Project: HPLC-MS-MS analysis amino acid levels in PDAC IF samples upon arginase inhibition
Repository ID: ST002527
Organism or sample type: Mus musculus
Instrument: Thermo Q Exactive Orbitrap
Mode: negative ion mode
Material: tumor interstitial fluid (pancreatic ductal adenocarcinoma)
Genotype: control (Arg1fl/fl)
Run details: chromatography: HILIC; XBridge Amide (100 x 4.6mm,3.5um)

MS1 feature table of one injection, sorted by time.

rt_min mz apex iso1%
2.82 88.9361 1.3e4 -
2.82 130.0825 1.3e4 -
2.82 412.9576 1.2e4 -
2.82 399.0073 1.2e4 -
2.82 270.7782 1.2e4 -
2.84 83.0254 4.0e5 -
2.84 96.9696 5.2e4 -
2.84 305.0820 3.2e4 -
2.84 211.9313 2.8e4 -
2.84 287.9114 2.8e4 -
2.84 319.0081 2.5e4 -
2.84 212.9284 2.1e4 -
2.84 114.9206 1.8e4 -
2.84 192.9674 1.2e4 -
2.87 141.0362 1.9e4 -
2.87 89.0359 1.7e4 -
2.89 194.9059 1.8e5 -
2.89 248.9733 1.1e5 -
2.89 236.9528 8.8e4 -
2.89 209.9342 7.1e4 -
2.89 141.0117 6.1e4 -
2.89 272.8830 3.7e4 -
2.89 226.9964 3.6e4 -
2.89 192.0667 1.3e4 -
2.89 318.7203 1.3e4 -
2.92 173.9575 1.2e4 -
2.92 271.0409 1.2e4 -
2.92 289.9085 1.1e4 -
2.95 163.8404 5.4e4 -
2.95 164.8398 3.8e4 -
2.95 65.0161 1.8e4 -
2.95 166.8353 1.4e4 -
2.97 168.8578 1.6e4 -
2.97 89.0152 1.3e4 -
2.97 242.7902 1.3e4 -
2.97 130.0924 1.2e4 -
3.00 116.9725 6.3e5 -
3.00 141.0117 7.4e4 -
3.00 165.8374 5.9e4 -
3.00 105.0192 5.7e4 -
3.00 143.0363 2.7e4 -
3.00 119.0311 2.3e4 -
3.00 99.0085 1.9e4 -
3.00 141.0262 1.5e4 -
3.00 198.9755 1.2e4 -
3.00 174.0078 1.1e4 -
3.02 195.9059 3.0e4 -
3.02 141.0247 2.8e4 -
3.07 73.0296 4.7e5 -
3.07 70.0129 1.2e4 -
3.10 213.0557 2.6e4 -
3.10 89.0474 2.1e4 -
3.10 119.0315 2.0e4 -
3.10 99.0087 1.6e4 -
3.13 65.0163 2.1e4 -
3.13 118.9270 2.0e4 -
3.13 134.8999 1.4e4 -
3.13 134.8906 1.3e4 -
3.13 150.0562 1.2e4 -
3.15 116.9725 5.8e5 -
3.15 165.0194 2.1e5 -
3.15 241.0305 1.2e5 -
3.15 125.9003 5.1e4 -
3.15 174.0037 1.6e4 -
3.15 144.0314 1.4e4 -
3.18 243.0275 4.4e4 -
3.18 277.0071 2.4e4 -
3.18 279.0042 1.9e4 -
3.18 190.9704 1.6e4 -
3.21 227.1653 1.3e4 -
3.23 144.9648 6.6e4 -
3.23 89.0277 4.0e4 -
3.23 156.9849 3.7e4 -
3.23 337.3116 1.6e4 -
3.23 232.9791 1.4e4 -
3.25 489.2779 4.6e5 28
3.25 91.0217 8.2e4 -
3.25 301.0517 3.8e4 -
3.25 487.3254 1.8e4 -
3.25 140.9865 1.4e4 -
3.28 158.9391 5.3e5 -
3.28 135.8948 2.7e5 -
3.28 473.3097 1.8e5 29
3.28 298.9431 1.7e5 -
3.28 132.9002 1.2e5 -
3.28 457.2785 9.9e4 34
3.28 232.1707 4.7e4 -
3.28 461.2102 3.7e4 -
3.28 297.1119 2.5e4 -
3.28 339.3272 2.1e4 -
3.28 451.3256 1.7e4 -
3.28 251.0593 1.4e4 -
3.28 99.9255 1.3e4 -
3.31 265.0749 4.8e5 -
3.31 361.2023 1.8e5 26
3.31 265.1081 1.5e5 -
3.31 347.1867 1.5e5 -
3.31 389.2164 9.4e4 26
3.31 159.9393 8.6e4 -
3.31 381.2472 8.3e4 24
3.31 160.9354 8.1e4 -
3.31 445.2786 7.9e4 -
3.31 403.2317 7.7e4 28
3.31 417.2476 6.0e4 -
3.31 299.0064 4.4e4 -
3.31 423.2946 3.6e4 -
3.31 395.2642 3.5e4 -
3.31 279.1240 2.9e4 -
3.31 431.2631 2.8e4 -
3.31 156.9447 2.6e4 -
3.31 479.3203 2.6e4 -
3.31 217.0117 2.5e4 -
3.31 221.1547 2.3e4 -
3.31 185.1184 1.9e4 -
3.31 459.3279 1.9e4 -
3.33 365.0341 5.3e4 -
3.33 409.2787 3.8e4 -
3.33 267.0904 3.7e4 -
3.33 316.0178 3.4e4 -
3.33 397.2501 3.1e4 -
3.33 165.0351 3.0e4 -
3.33 227.0591 2.9e4 -
3.33 165.0327 2.9e4 -
3.33 226.0611 2.9e4 -
3.33 421.2781 2.2e4 -
3.33 141.0633 2.2e4 -
3.33 199.1341 1.6e4 -
3.36 166.0405 5.0e5 6
3.36 91.0222 4.1e5 -
3.36 315.0751 3.9e5 18
3.36 225.0621 3.7e5 -
3.36 149.0096 3.5e5 -
3.36 225.0253 1.0e5 -
3.36 473.4004 9.8e4 34
3.36 487.3795 5.6e4 -
3.36 351.2215 4.7e4 -
3.36 215.0149 4.2e4 -
3.36 261.0576 3.9e4 -
3.36 268.0505 3.0e4 -
3.36 322.2141 2.5e4 -
3.36 220.9413 1.8e4 -
3.39 241.0565 5.8e5 -
3.39 119.0171 5.8e5 -
3.39 421.2269 3.5e5 20
3.39 297.0474 2.0e5 -
3.39 489.3949 1.8e5 32
3.39 224.0276 1.6e5 -
3.39 266.0788 4.5e4 -
3.39 150.0092 3.5e4 -
3.39 120.0316 3.4e4 -
3.39 227.0335 3.4e4 -
3.39 266.1114 2.3e4 -
3.39 371.0669 2.1e4 -
3.41 98.9489 4.7e5 -
3.41 255.8222 1.4e5 -
3.41 257.8193 1.4e5 -
3.41 261.1861 9.2e4 -
3.41 137.8919 8.3e4 -
3.41 153.8687 6.8e4 -
3.41 162.8426 4.6e4 -
3.41 298.0471 4.4e4 -
3.41 358.3112 4.4e4 -
3.41 245.0125 4.1e4 -
3.41 389.1803 3.7e4 -
3.41 376.1667 3.3e4 -
3.41 197.0932 3.0e4 -
3.41 338.2089 2.8e4 -
3.41 361.1662 2.3e4 -
3.43 87.0037 5.3e5 -
3.43 229.0175 1.8e5 -
3.43 100.9460 1.7e5 -
3.43 197.8079 1.3e5 -
3.43 259.0994 1.3e5 -
3.43 86.0074 1.1e5 -
3.43 195.8109 1.1e5 -
3.43 105.9893 9.4e4 -
3.43 234.9758 7.1e4 -
3.43 148.9526 7.0e4 -
3.43 474.2866 5.5e4 -
3.43 475.2901 4.9e4 -
3.43 285.2709 4.5e4 -
3.43 160.8420 4.2e4 -
3.43 266.9968 3.7e4 -
3.43 202.9875 1.6e4 -
3.46 277.9080 5.4e4 -
3.48 300.0409 1.4e5 -
3.53 333.1524 5.0e5 -
3.53 459.3703 3.4e5 -
3.53 233.1546 3.2e5 -
3.53 451.3361 2.9e5 -
3.55 397.2268 3.7e5 -
3.55 339.9785 3.3e5 -
3.55 375.1632 2.9e5 -
3.55 249.1498 2.7e5 -
3.55 61.0166 2.1e5 -
3.55 307.1954 2.1e5 -
3.55 299.1586 2.0e5 -
3.55 151.5718 2.0e5 -
3.55 229.9408 2.0e5 -
3.55 351.0191 1.5e5 -
3.58 104.4578 5.5e5 -
3.58 421.3298 4.9e5 -
3.58 418.0972 4.6e5 -
3.58 168.9895 3.3e5 -
3.58 98.8206 1.1e5 -
3.60 299.1488 6.4e5 -
3.60 353.2003 6.3e5 -
3.60 323.1689 4.3e5 -
3.60 420.2973 4.2e5 -
3.60 315.1367 3.4e5 -
3.60 393.0699 3.3e5 -
3.60 261.1345 3.1e5 -
3.60 279.1636 3.0e5 -
3.60 268.0686 2.8e5 -
3.60 337.1843 2.7e5 -
3.60 390.2399 2.7e5 -
3.60 100.7371 2.3e5 -
3.60 407.2945 2.3e5 -
3.60 337.2064 1.9e5 -
3.60 335.0586 1.4e5 -
3.60 161.0457 1.4e5 -
3.60 105.0193 1.2e5 -
3.62 355.2646 6.4e5 -
3.62 211.1339 5.7e5 -
3.62 413.2924 4.6e5 -
3.62 297.2803 4.5e5 -
3.62 413.1974 4.3e5 -
3.62 98.3213 4.1e5 -
3.62 283.1371 3.3e5 -
3.62 183.0111 3.1e5 -
3.62 245.0837 2.9e5 -
3.62 215.0021 2.8e5 -
3.62 101.2600 2.5e5 -
3.62 361.3127 2.3e5 -
3.62 333.0075 1.8e5 -
3.65 307.1587 5.2e5 -
3.65 79.9553 4.3e5 -
3.65 295.2646 4.2e5 -
3.65 379.2622 4.0e5 -
3.65 456.2032 3.7e5 -
3.65 239.0327 3.3e5 -
3.65 289.1841 2.3e5 -
3.65 275.1683 1.9e5 -
3.65 156.0667 1.1e5 -
3.67 245.0127 3.2e5 -
3.67 97.3246 3.0e5 -
3.67 117.9287 2.6e5 -
3.67 251.1291 2.1e5 -
3.69 437.3042 6.2e5 -
3.69 418.2152 5.7e5 -
3.69 403.2713 4.7e5 -
3.69 109.0294 3.5e5 -
3.69 413.2220 3.0e5 -
3.69 230.9970 2.0e5 -
3.69 189.9857 1.8e5 -
3.69 70.8178 1.7e5 -
3.69 94.9251 1.6e5 -
3.69 223.0826 1.3e5 -
3.71 361.2609 5.6e5 -
3.71 75.8101 3.3e5 -
3.71 93.0341 2.9e5 -
3.71 341.2069 2.5e5 -
3.71 158.9391 2.4e5 -
3.71 285.0764 2.3e5 -
3.71 259.2350 1.3e5 -
3.71 92.0255 1.3e5 -
3.74 341.2696 3.8e5 -
3.74 108.9019 3.7e5 -
3.74 385.2366 3.0e5 -
3.74 173.9910 2.3e5 -
3.74 110.8990 2.3e5 -
3.74 216.0561 2.2e5 -
3.74 70.3138 2.1e5 -
3.74 134.8655 1.8e5 -
3.74 297.1127 1.7e5 -
3.74 355.2865 1.6e5 -
3.76 343.2855 5.2e5 -
3.76 439.2820 3.5e5 -
3.76 339.2549 3.5e5 -
3.76 291.0799 2.8e5 -
3.76 492.3635 2.3e5 -
3.76 68.0142 2.0e5 -
3.76 412.2745 1.9e5 -
3.76 84.4879 1.2e5 -
3.76 156.9124 1.1e5 -
3.76 66.0178 9.5e4 -
3.78 339.2099 5.4e5 21
3.78 401.2115 5.1e5 -
3.78 361.0015 4.5e5 -
3.78 281.2615 4.2e5 -
3.78 252.0097 3.9e5 -
3.78 63.8097 2.9e5 -
3.78 375.2211 2.9e5 -
3.78 69.8099 2.9e5 -
3.78 239.1290 2.5e5 -
3.78 457.2260 2.5e5 -
3.78 489.2122 2.0e5 -
3.78 299.2018 1.9e5 -
3.78 377.2375 1.5e5 -
3.78 165.0558 1.5e5 -
3.78 149.0608 1.5e5 -
3.78 80.3727 1.3e5 -
3.78 176.8435 1.3e5 -
3.81 379.2267 5.4e5 -
3.81 361.2364 4.8e5 -
3.81 363.2514 2.6e5 -
3.81 279.3607 2.3e5 -
3.81 151.0613 2.1e5 -
3.81 333.0898 2.1e5 -
3.81 275.2015 2.1e5 -
3.81 255.6607 2.0e5 -
3.81 279.2859 1.8e5 -
3.81 326.2709 1.3e5 -
3.81 361.2235 1.2e5 -
3.81 134.9437 1.1e5 -
3.83 381.2423 3.7e5 -
3.83 269.0457 3.5e5 -
3.83 351.2206 3.4e5 -
3.83 255.1251 2.0e5 -
3.83 399.2225 1.9e5 -
3.83 351.1947 1.7e5 -
3.83 325.2754 1.3e5 -
3.83 313.2385 1.2e5 -
3.85 345.2437 5.9e5 29
3.85 337.2369 5.2e5 -
3.85 162.0562 2.9e5 -
3.85 379.2061 2.2e5 -
3.85 363.2100 1.8e5 -
3.85 315.2093 1.8e5 -
3.85 383.2367 1.8e5 -
3.85 307.2044 1.2e5 -
3.85 121.9996 7.6e4 -
3.88 247.1702 4.5e5 -
3.88 165.0195 4.2e5 -
3.88 407.0073 4.0e5 -
3.88 323.2589 3.8e5 -
3.88 136.8917 2.5e5 -
3.88 299.0257 2.3e5 -
3.88 138.0197 1.9e5 -
3.88 193.0870 1.6e5 -
3.88 342.2484 1.3e5 -
3.88 241.0392 1.3e5 -
3.88 166.0406 1.2e5 -
3.88 285.1711 9.0e4 -
3.88 333.2208 8.9e4 -
3.88 287.2231 8.9e4 -
3.88 135.8948 8.4e4 -
3.90 299.2595 6.3e5 -
3.90 317.2130 5.5e5 18
3.90 151.0402 5.2e5 -
3.90 213.1862 2.1e5 -
3.90 430.0145 1.9e5 -
3.90 157.9010 1.7e5 -
3.90 136.0404 1.5e5 -
3.90 431.0505 1.4e5 -
3.90 333.1923 1.1e5 -
3.90 417.2071 1.1e5 -
3.90 344.1544 9.0e4 -
3.90 144.0506 8.8e4 -
3.90 421.2725 7.5e4 -
3.90 99.0450 7.2e4 -
3.92 294.2154 2.2e5 -
3.92 155.0715 9.1e4 -
3.95 150.0020 2.6e5 -
3.97 277.1446 3.2e5 24
3.97 211.1705 9.3e4 -
3.97 219.1060 7.8e4 -
3.97 208.1016 6.2e4 -
3.97 185.0821 5.9e4 -
4.00 400.0034 6.1e5 16
4.00 221.1548 5.3e5 14
4.00 188.0025 5.2e5 -
4.00 339.1453 4.4e5 20
4.00 405.2291 2.3e5 19
4.00 171.1028 1.7e5 -
4.00 245.1397 1.6e5 -
4.00 177.1650 1.6e5 -
4.00 331.2051 1.5e5 -
4.00 300.2634 1.3e5 -
4.00 128.0530 1.1e5 -
4.00 257.2126 8.0e4 -
4.00 146.0249 7.4e4 -
4.00 249.1494 7.2e4 -
4.00 473.3634 7.0e4 -
4.00 265.1579 6.2e4 -
4.00 449.3632 5.5e4 -
4.00 445.3322 5.3e4 -
4.00 112.9225 5.2e4 -
4.00 209.1548 5.0e4 -
4.00 169.0872 4.0e4 -
4.00 167.0379 3.5e4 -
4.02 376.9967 6.0e5 11
4.02 249.0324 2.8e5 -
4.02 167.8777 2.7e5 -
4.02 169.8776 2.1e5 -
4.02 185.1548 1.2e5 -
4.02 281.1163 1.2e5 -
4.02 171.8744 7.5e4 -
4.02 286.1349 7.5e4 -
4.02 265.1450 7.1e4 -
